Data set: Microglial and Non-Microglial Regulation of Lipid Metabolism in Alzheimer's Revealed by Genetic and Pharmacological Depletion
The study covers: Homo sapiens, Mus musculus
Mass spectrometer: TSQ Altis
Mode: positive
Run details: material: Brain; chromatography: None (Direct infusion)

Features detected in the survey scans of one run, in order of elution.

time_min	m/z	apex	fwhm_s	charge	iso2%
5.70	830.8	2.6e5	8	-	-
5.70	646.8	2.5e5	6	-	-
5.70	912.0	2.3e5	31	1	-
5.70	671.0	2.2e5	13	-	-
5.70	882.8	2.1e5	15	-	-
5.70	828.3	2.0e5	6	-	-
5.70	938.4	1.8e5	22	-	-
5.70	983.5	1.7e5	21	-	-
5.70	890.1	1.7e5	6	1	-
5.70	963.0	1.4e5	10	-	-
5.71	673.2	2.5e5	25	-	-
5.71	751.8	2.4e5	10	-	-
5.71	748.0	2.3e5	14	-	-
5.71	936.8	2.3e5	9	-	-
5.71	887.2	1.9e5	18	-	-
5.71	755.8	1.7e5	5	-	-
5.71	655.8	1.3e5	6	-	-
5.71	925.1	1.1e5	7	-	-
5.72	845.5	2.5e5	24	-	-
5.72	801.7	2.4e5	6	-	-
5.72	869.7	2.3e5	8	-	-
5.72	976.1	2.0e5	6	-	-
5.72	885.5	2.0e5	24	-	-
5.72	861.1	2.0e5	9	-	-
5.72	908.8	1.9e5	11	-	-
5.72	906.0	1.8e5	9	-	-
5.72	843.2	1.6e5	18	-	-
5.72	893.7	1.5e5	19	-	-
5.74	891.5	2.5e5	35	-	-
5.74	902.0	2.4e5	7	-	-
5.74	687.7	2.3e5	15	-	-
5.74	972.6	2.1e5	15	-	-
5.74	736.0	2.1e5	10	-	-
5.74	895.8	2.1e5	9	-	-
5.74	903.3	1.9e5	14	-	-
5.74	907.8	1.5e5	14	-	-
5.75	664.8	2.2e5	9	-	-
5.75	863.0	2.1e5	10	1	-
5.75	855.9	2.1e5	18	-	-
5.75	951.8	1.8e5	10	-	-
5.75	982.1	1.8e5	8	-	-
5.75	923.6	1.8e5	6	-	-
5.76	630.0	2.5e5	31	-	-
5.76	726.9	2.2e5	6	-	-
5.76	909.8	2.2e5	9	-	-
5.76	919.5	2.0e5	15	-	-
5.76	996.6	2.0e5	6	-	-
5.76	917.9	1.9e5	13	-	-
5.76	866.0	1.7e5	6	-	-
5.78	669.6	2.5e5	12	-	-
5.78	716.6	2.3e5	6	-	-
5.78	718.5	2.0e5	8	-	-
5.79	618.7	2.4e5	9	-	-
5.79	677.3	2.3e5	17	-	-
5.79	864.3	2.3e5	6	-	-
5.79	870.1	1.9e5	16	-	-
5.79	708.0	1.8e5	10	-	-
5.79	857.0	1.7e5	6	-	-
5.80	898.5	2.6e5	10	-	-
5.80	704.2	2.6e5	30	-	-
5.80	900.5	2.3e5	26	-	-
5.80	759.0	2.2e5	9	-	-
5.80	936.6	2.2e5	30	-	-
5.80	628.9	2.1e5	9	-	-
5.80	878.6	2.0e5	20	-	-
5.80	956.2	2.0e5	7	-	-
5.80	839.1	2.0e5	6	-	-
5.80	941.4	1.9e5	9	-	-
5.80	886.2	1.7e5	13	-	-
5.80	975.7	1.5e5	6	-	-
5.80	966.2	1.4e5	16	-	-
5.82	719.6	2.4e5	29	-	-
5.82	852.8	2.2e5	9	-	-
5.82	991.9	1.6e5	18	-	-
5.83	730.0	2.3e5	17	-	-
5.83	668.6	2.1e5	9	-	-
5.83	662.5	2.0e5	10	-	-
5.83	988.8	1.6e5	8	-	-
5.83	973.1	1.5e5	10	-	-
5.85	777.9	2.5e5	6	-	-
5.85	666.5	2.2e5	26	-	-
5.85	873.7	1.8e5	16	-	-
5.86	659.7	2.5e5	10	-	-
5.86	616.6	2.4e5	29	-	-
5.86	744.0	2.1e5	14	-	-
5.86	923.3	2.0e5	23	-	-
5.86	957.1	2.0e5	27	-	-
5.86	961.4	1.9e5	10	-	-
5.86	952.0	1.2e5	6	-	-
5.87	749.0	2.5e5	7	-	-
5.87	965.6	2.3e5	7	-	-
5.87	676.1	2.1e5	21	-	-
5.87	985.8	1.9e5	9	-	-
5.87	751.8	1.5e5	9	-	-
5.89	668.2	2.0e5	27	-	-
5.89	965.1	1.8e5	10	-	-
5.89	992.7	1.5e5	18	-	-
5.89	971.3	1.5e5	11	-	-
5.89	968.9	1.5e5	10	-	-
5.90	689.6	2.5e5	26	-	-
5.90	625.8	2.3e5	8	-	-
5.90	626.7	2.0e5	5	-	-
5.90	993.1	1.7e5	6	-	-
5.90	987.7	1.6e5	45	-	-
5.91	925.4	2.5e5	24	-	-
5.91	831.9	2.0e5	8	-	-
5.91	990.8	1.6e5	20	-	-
5.91	892.0	1.4e5	6	-	-
5.93	709.5	2.4e5	8	-	-
5.93	898.8	2.4e5	9	-	-
5.93	772.0	2.4e5	12	-	-
5.93	998.0	1.9e5	8	-	-
5.93	949.5	1.9e5	22	-	-
5.93	861.8	1.9e5	21	-	-
5.93	913.7	1.9e5	16	-	-
5.93	905.1	1.8e5	31	-	-
5.93	974.5	1.5e5	22	-	-
5.93	990.3	1.5e5	7	-	-
5.93	939.8	1.5e5	6	-	-
5.93	927.1	1.3e5	6	-	-
5.94	928.8	2.4e5	9	-	-
5.94	984.2	2.3e5	5	-	-
5.94	703.8	1.8e5	6	-	-
5.94	972.2	1.6e5	6	-	-
5.95	640.4	2.5e5	9	-	-
5.95	959.4	2.5e5	6	-	-
5.95	827.7	2.2e5	9	-	-
5.97	654.0	2.1e5	16	-	-
5.97	829.0	2.0e5	8	-	-
5.97	908.6	2.0e5	11	-	-
5.97	866.2	1.9e5	12	-	-
5.97	927.9	1.7e5	5	-	-
5.97	919.7	1.3e5	11	-	-
5.98	894.5	2.3e5	28	-	-
5.98	893.5	2.2e5	15	-	-
5.98	717.4	2.1e5	28	-	-
5.98	905.4	1.9e5	18	-	-
5.98	970.8	1.9e5	26	-	-
5.98	991.3	1.8e5	15	-	-
5.98	916.1	1.5e5	11	-	-
5.99	690.2	2.3e5	16	-	-
5.99	938.1	2.2e5	25	-	-
5.99	698.9	2.2e5	8	-	-
5.99	836.1	2.1e5	10	-	-
5.99	674.7	2.0e5	5	-	-
5.99	943.1	2.0e5	14	-	-
5.99	713.9	2.0e5	8	-	-
5.99	867.2	1.9e5	5	-	-
5.99	922.7	1.7e5	5	-	-
5.99	887.2	1.5e5	8	-	-
5.99	875.0	1.5e5	4	-	-
6.01	733.3	2.2e5	10	-	-
6.01	644.0	1.8e5	8	-	-
6.01	877.9	1.8e5	10	-	-
6.01	862.9	1.5e5	13	-	-
6.01	974.2	1.5e5	6	-	-
6.02	746.0	2.6e5	18	-	-
6.02	623.6	2.5e5	14	-	-
6.02	856.9	2.2e5	8	-	-
6.02	879.8	2.0e5	15	-	-
6.02	726.9	1.8e5	13	-	-
6.02	869.8	1.6e5	14	-	-
6.03	779.8	2.5e5	8	-	-
6.03	926.3	2.2e5	32	-	-
6.03	889.1	1.8e5	10	-	-
6.03	990.7	1.3e5	3	-	-
6.05	701.0	2.5e5	14	-	-
6.05	705.3	2.4e5	18	1	-
6.05	670.8	2.3e5	10	-	-
6.05	773.1	2.2e5	17	-	-
6.05	670.0	1.9e5	11	-	-
6.05	954.9	1.7e5	15	-	-
6.06	919.3	2.5e5	5	-	-
6.06	664.4	2.4e5	311	-	-
6.06	731.8	2.1e5	9	-	-
6.06	917.9	1.9e5	5	-	-
6.06	995.9	1.3e5	12	-	-
6.06	998.0	7.6e4	3	-	-
6.07	952.9	2.5e5	8	1	-
6.07	918.4	1.8e5	13	-	-
6.07	961.0	1.8e5	6	-	-
6.07	890.0	1.5e5	10	-	-
6.09	890.8	2.3e5	9	-	-
6.09	910.2	2.2e5	21	-	-
6.09	756.9	1.6e5	6	-	-
6.09	950.9	1.2e5	14	-	-
6.10	979.2	2.5e5	6	-	-
6.10	715.4	2.3e5	30	-	-
6.10	749.1	2.2e5	9	-	-
6.10	956.6	1.7e5	39	-	-
6.10	989.0	1.6e5	23	-	-
6.10	871.9	1.2e5	3	-	-
6.10	987.0	1.1e5	6	-	-
6.11	772.7	2.5e5	6	1	-
6.11	961.8	2.4e5	18	-	-
6.11	824.3	2.2e5	6	-	-
6.11	642.8	2.1e5	5	-	-
6.11	919.5	1.7e5	24	-	-
6.13	843.0	2.6e5	10	-	-
6.13	777.8	2.3e5	6	-	-
